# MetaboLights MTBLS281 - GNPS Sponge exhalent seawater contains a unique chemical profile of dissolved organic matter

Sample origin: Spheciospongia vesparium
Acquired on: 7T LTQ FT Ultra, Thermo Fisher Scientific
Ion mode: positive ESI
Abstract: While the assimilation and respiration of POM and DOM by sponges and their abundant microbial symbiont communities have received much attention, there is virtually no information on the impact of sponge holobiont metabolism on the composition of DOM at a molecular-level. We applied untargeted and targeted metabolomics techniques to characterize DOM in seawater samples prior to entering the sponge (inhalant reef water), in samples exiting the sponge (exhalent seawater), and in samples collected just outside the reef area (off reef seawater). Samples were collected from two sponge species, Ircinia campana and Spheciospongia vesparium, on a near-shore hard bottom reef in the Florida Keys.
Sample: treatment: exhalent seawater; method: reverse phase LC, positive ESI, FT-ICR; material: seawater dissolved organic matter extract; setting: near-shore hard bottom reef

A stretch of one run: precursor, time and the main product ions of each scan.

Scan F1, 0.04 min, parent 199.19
       m/e    rel_int
   66.9677          7
   68.0833          4
   78.9478         25
   80.0379          9
   81.9821         71
   82.9489         11
   83.9325         60
   87.0143         13
   87.9055         21
   93.9542         19
   96.0802         13
   98.1259         29
   99.0467         30
  110.8643         18
  113.8577         20
  120.9639          9
  125.0407          6
  129.1480         23
  143.0320         61
  152.8649         10
  155.8719         18
  170.0715         42
  171.0820        100
  181.0424         72
  182.0601         41
  197.0106         40

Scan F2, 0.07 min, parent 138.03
       m/e    rel_int
   82.0811         18
   94.0369         14
   95.1110         31
   95.9317         15
   96.9996         10
  109.0041         10
  109.8823        100
  121.0070         21
  123.0164         24

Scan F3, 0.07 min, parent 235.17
       m/e    rel_int
  179.0320        100
  188.8002         11
  189.9581          6
  206.9805          5
  217.1550         11
  219.2757          9

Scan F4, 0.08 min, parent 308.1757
       m/e    rel_int
  132.9441          5
  237.2435          4
  252.0523        100
  253.1427          4
  264.1671          4
  280.1718         26
  290.0852         11

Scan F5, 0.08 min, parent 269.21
       m/e    rel_int
  129.0284         16
  159.0605          6
  167.0359          5
  208.9940          6
  211.2597          5
  212.0878         31
  213.0749        100
  214.1970          4
  226.9442          5
  240.9312         30
  242.0948          8
  251.2849          9
  253.0137         23

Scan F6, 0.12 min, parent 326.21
       m/e    rel_int
  268.0286          7
  269.1382         35
  270.1794        100
  308.2401          5
  310.2292          6

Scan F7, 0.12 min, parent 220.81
       m/e    rel_int
   72.9375        100
  133.1670          6
  133.9617          4
  137.0028          5
  153.1391         11
  160.8005         11
  165.1351         15
  169.9609          4
  175.0148         27
  176.0686         11
  177.0098          6
  179.1284         24
  191.9765         37
  192.9507         44
  202.1233          6
  203.1150         43
  205.1512         60
  206.1589          5

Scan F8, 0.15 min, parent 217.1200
       m/e    rel_int
   94.9827          4
  110.1067          7
  122.0985          5
  122.9989          5
  133.0602          6
  134.0054         13
  135.0157         12
  136.0930          6
  137.0843         11
  148.0712          7
  148.9594         22
  150.1553          5
  158.9724          4
  161.0047          7
  163.0991          9
  164.1290          7
  173.0161          7
  173.8946          8
  175.0986        100
  176.0215         93
  177.0873         59
  188.0999          7
  189.0630         14
  190.0124         44
  199.0400         14
  200.0512         43
  200.9818          5
  202.2459          8

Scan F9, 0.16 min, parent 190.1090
       m/e    rel_int
  107.9309          8
  108.9452          5
  110.0179          7
  110.9390          4
  123.0183          9
  124.0491          5
  134.1219          6
  135.9461          8
  147.9858         26
  148.9831         87
  149.9744         53
  161.1462         11
  162.0292         13
  163.0142        100
  173.0420         42
  175.0029          5

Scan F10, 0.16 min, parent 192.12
       m/e    rel_int
   59.9058          8
   83.0173          5
   96.9778          6
  107.9258          6
  108.9531         16
  109.9205         30
  111.0133          8
  111.9473         18
  122.0984          8
  123.0174          5
  124.0478         11
  125.0024         15
  132.9550          5
  133.9515          9
  135.0796          5
  136.0248         13
  136.9762         10
  148.0020          8
  148.9598         41
  150.0156         67
  150.9420        100
  152.0942         31
  157.9258          4
  163.0720          8
  164.0490         30
  165.0105         58
  174.0734         18
  175.0573         82
  177.0976          5
  177.9624          8
  183.0785          4

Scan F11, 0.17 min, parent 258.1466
       m/e    rel_int
  126.0390          8
  134.9863          7
  135.9830         10
  149.0443         11
  150.0301         16
  151.1109          8
  163.0455          9
  174.0085         21
  175.0403         29
  175.9654         30
  177.0510         11
  188.0726         10
  189.1263         13
  190.0170         14
  191.1048          9
  199.0774          9
  200.0954         12
  202.0257         18
  204.1366         13
  212.0735         12
  213.0532         11
  214.0471         29
  215.0226         55
  216.0585        100
  217.0555         96
  218.0294         59
  229.0874         16
  230.1520         53
  230.9738         53
  237.2941          8
  239.1582          7
  240.0997         42
  241.0751         62
  243.2895         11
  244.1087          8
  249.0970         13

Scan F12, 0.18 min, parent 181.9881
       m/e    rel_int
  121.9939          6
  135.9784         12
  137.0532          5
  137.9727          8
  138.9580          5
  139.9645         29
  140.8528        100
  149.9826         25
  152.9809          5
  154.0455         12
  163.0315          5
  164.0361         26
  164.9733          9

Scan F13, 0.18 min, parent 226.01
       m/e    rel_int
  125.9736          7
  139.0629          4
  151.9439          6
  166.0820         12
  167.0503          5
  167.9865          4
  170.0797          4
  180.0875         12
  181.0414          8
  181.9306         16
  183.0193         13
  183.9875         18
  184.9015         75
  189.8993          4
  191.0457          5
  194.0188         10
  196.2050          5
  197.0394         13
  198.0476         29
  198.9778          9
  205.1899         15
  207.0271         16
  208.0497        100
  209.0589         17
  211.8675          9
  217.1153          4

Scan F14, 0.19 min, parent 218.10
       m/e    rel_int
  126.0059         28
  137.9525         15
  167.9898        100
  172.1125          5
  174.0511          4
  176.0394         15
  176.8682         43
  185.9796         58
  189.9465         11
  200.0271         47

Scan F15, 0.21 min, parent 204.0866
       m/e    rel_int
  125.9616         63
  137.9850         12
  143.9862          5
  161.9670          7
  167.8876         42
  176.0542          6
  185.9713        100

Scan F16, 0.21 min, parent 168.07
       m/e    rel_int
   97.9804          4
  123.9410          7
  125.9104        100
  137.9815          6
  139.9717          7
  150.0013         36

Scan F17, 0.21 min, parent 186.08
       m/e    rel_int
  125.9845         26
  126.9266          7
  137.9073         11
  139.9929          5
  141.9148         12
  143.9682         31
  153.9839          5
  158.0399          5
  167.9835        100

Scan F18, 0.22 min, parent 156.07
       m/e    rel_int
   95.9494          8
   96.9612          5
  109.9508         20
  113.9501        100
  114.8754          5
  127.9464         16
  137.9260         65
  139.0323          5

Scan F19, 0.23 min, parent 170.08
       m/e    rel_int
   81.9051          4
  109.9196         22
  110.9166         17
  124.0113          6
  127.9690         95
  138.0352          4
  141.9530         10
  151.9744        100
  152.8942          5

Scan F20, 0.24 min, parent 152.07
       m/e    rel_int
   82.8979         44
  109.9650        100
  110.8827         19
  124.0195         16
  133.9207         22
  135.0250          5

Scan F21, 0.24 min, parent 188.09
       m/e    rel_int
   59.9256          5
  110.8620          9
  125.9559         56
  128.0570         20
  128.9643          7
  141.9064         15
  143.9009         10
  146.0039         23
  146.9142          9
  151.9740          9
  155.9559          8
  160.0988          9
  161.1479          4
  169.9931        100
  171.1479          6

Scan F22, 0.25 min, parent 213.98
       m/e    rel_int
   85.9285          8
   88.0657          6
   95.8854          4
  112.0025          4
  126.0948          5
  127.0087          4
  127.9768         56
  142.1501          5
  143.0975          5
  146.0149          5
  153.1628          4
  154.0131         20
  155.0012         10
  156.0382          4
  157.9993         16
  168.0542         18
  169.0505          6
  170.1398         12
  171.0047         12
  172.0782         30
  172.8168        100
  178.0983          5
  182.0851         10
  185.1006         15
  186.0710         32
  186.9445          4
  193.0201          6
  195.0435         39
  195.9845         77
  197.1551         13
  198.0251          6

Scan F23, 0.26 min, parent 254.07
       m/e    rel_int
   87.9624         28
  102.0542         26
  128.0814          5
  130.0354         11
  146.9147         10
  148.0016         55
  154.8858          4
  156.1886          6
  162.1771         29
  169.9866         16
  176.1448          4
  179.1577          6
  179.9716         34
  181.0650          4
  183.1091          5
  190.0489          4
  194.0985          9
  197.0830          7
  208.1058         13
  209.1635          6
  210.0940         12
  211.0917         12
  212.1813          9
  212.9288         26
  217.0028          9
  217.9005          9
  224.8962          8
  226.1900         31
  235.1378         36
  236.0362        100
  237.1547         12

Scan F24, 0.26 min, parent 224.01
       m/e    rel_int
   98.0707          4
  130.0618          6
  135.0926          4
  135.9591          4
  138.9409          4
  140.0878          5
  147.8948          6
  149.1105         14
  149.9931          7
  151.0364          5
  163.0059         23
  164.1025         17
  165.0490         14
  166.1123          7
  167.1957          6
  168.0854          7
  177.0764         18
  178.0042         19
  179.0492          8
  179.9545         13
  180.9791         15
  181.8904         16
  182.9128        100
  187.0511          4
  190.9759          5
  194.9895         15
  195.8998         13
  197.0382          6
  203.0646          4
  204.9998         44
  206.0636         72
  207.0776         14
  208.0707          5

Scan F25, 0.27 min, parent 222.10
       m/e    rel_int
   88.0292         12
   97.9481          6
  115.9715         16
  130.0080         18
  135.9993          4
  144.0197          7
  146.8455          4
  148.0230         52
  162.0956          8
  176.0723         11
  178.0962          8
  178.9691          6
  180.0139         26
  180.9904          7
  189.9557          6
  193.0869          6
  194.1161         26
  203.0988          6
  204.0569        100
  205.1199         10
  207.2105          6

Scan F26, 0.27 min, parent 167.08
       m/e    rel_int
  106.9906          5
  110.9544         25
  120.9929         10
  122.9485          5
  124.9712        100
  138.9834         18
  148.9551         37
  150.0245          9

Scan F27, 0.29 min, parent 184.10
       m/e    rel_int
   97.9702          4
  109.9124          5
  112.0952          9
  123.8982         18
  124.9382         10
  127.9420          4
  137.9570         14
  139.9991          8
  141.9258        100
  142.8727         25
  152.0324         12
  155.9805         12
  165.9793         62
  167.0611          6

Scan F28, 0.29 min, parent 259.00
       m/e    rel_int
  181.1089          5
  187.0166          5
  198.9955          9
  201.0250          7
  203.1290          5
  212.9874         17
  214.0686          7
  215.1403          4
  216.0567          6
  216.9202         17
  217.9077        100
  226.0500          5
  226.9919          5
  228.8052         15
  230.1071          7
  231.1051         19
  235.7624         11
  239.9838         12
  241.0132         48
  242.0480          7

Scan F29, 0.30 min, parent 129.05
       m/e    rel_int
   66.9851          6
   68.8895          4
   82.9281         37
   86.9075         32
   87.9048          5
   96.9133         18
  100.9773         15
  101.9547          7
  110.9151        100
  111.9228         11

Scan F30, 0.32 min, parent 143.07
       m/e    rel_int
   82.9434          8
   96.9403         23
  101.9074         14
  106.9580          4
  110.9612         18
  114.9789          7
  124.9888        100

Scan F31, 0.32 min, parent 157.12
       m/e    rel_int
   82.9035          5
   94.8713          5
   96.9137         10
  110.9539         12
  113.0172          4
  114.9548         10
  121.0350          8
  124.8728          7
  128.9833          7
  138.9457        100
  140.0662          4

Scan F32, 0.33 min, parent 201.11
       m/e    rel_int
  110.9418          7
  128.9520         44
  141.0202         11
  145.0015          6
  154.8985          9
  158.9296         22
  159.8366         42
  165.0011          7
  169.0424         11
  173.1656         16
  183.0010        100
  183.9375          5

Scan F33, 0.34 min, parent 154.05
       m/e    rel_int
  108.0370          6
  109.1064          4
  109.9892         10
  110.9276          6
  111.9293        100
  112.9100          9
  122.0902          5
  125.9068         32
  127.0329          4
  132.9185          5
  135.9768         61
  136.9918         12

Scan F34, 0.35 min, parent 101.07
       m/e    rel_int
   57.9589         11
   59.8984         74
   72.9475          4
   73.9813         10
   82.9168        100

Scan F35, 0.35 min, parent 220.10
       m/e    rel_int
  135.9993          6
  138.0403          9
  146.0925          4
  150.1310          6
  160.0847         11
  160.9734          9
  162.1403          6
  163.1549          6
  164.0865          8
  174.1839         16
  175.1853          5
  176.0962         13
  177.1079         10
  178.0238         56
  178.9135         40
  187.9155         12
  189.9857          4
  191.9797         28
  202.0380        100
  203.0779         28
  204.0294          8

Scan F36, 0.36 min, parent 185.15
       m/e    rel_int
   70.9718          6
   97.0993          5
  107.0507          6
  110.9538          4
  121.0259          5
  124.9916          7
  139.0392          7
  140.9142         14
  142.9948         11
  143.9259         16
  149.0927         26
  152.9506          6
  156.9879          6
  167.0041        100
  168.0860          7

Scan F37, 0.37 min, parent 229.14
       m/e    rel_int
  129.0428         14
  147.0180         20
  169.1132          5
  170.0385          6
  183.0827          8
  185.0950          4
  187.0362         14
  187.9062         20
  193.0347          8
  201.0488         12
  211.0504        100

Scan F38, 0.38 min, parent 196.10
       m/e    rel_int
   97.9736          8
  125.1060          4
  125.9551          6
  128.0471          8
  135.9346         21
  137.1729         14
  139.9913          7
  149.0685          4
  149.9512         26
  151.0627         11
  152.0207         11
  153.0741          5
  153.9572         79
  154.8598         82
  160.9868         10
  164.1736         19
  168.0847         37
  175.2083          6
  178.1031        100
  179.0388         24

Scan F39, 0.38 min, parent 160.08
       m/e    rel_int
   59.0577          6
   97.9530         11
   99.9105         18
  102.0654          5
  113.9306         34
  114.9798         11
  116.9750          5
  118.0035         29
  123.9926          6
  128.1018          7
  132.0964         31
  133.1183          5
  142.0046        100
  142.9689         13
  148.1633          6

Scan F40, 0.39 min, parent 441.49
       m/e    rel_int
  282.7197         10
  300.9412          8
  313.1306          6
  321.9835         18
  327.2040         13
  330.3282         13
  360.0764         12
  361.1518         24
  369.0256          8
  387.2832         24
  395.1730         45
  395.7138          8
  397.0330         19
  399.1638         30
  400.0302         46
  403.1991          9
  423.1892        100
  424.3716         11
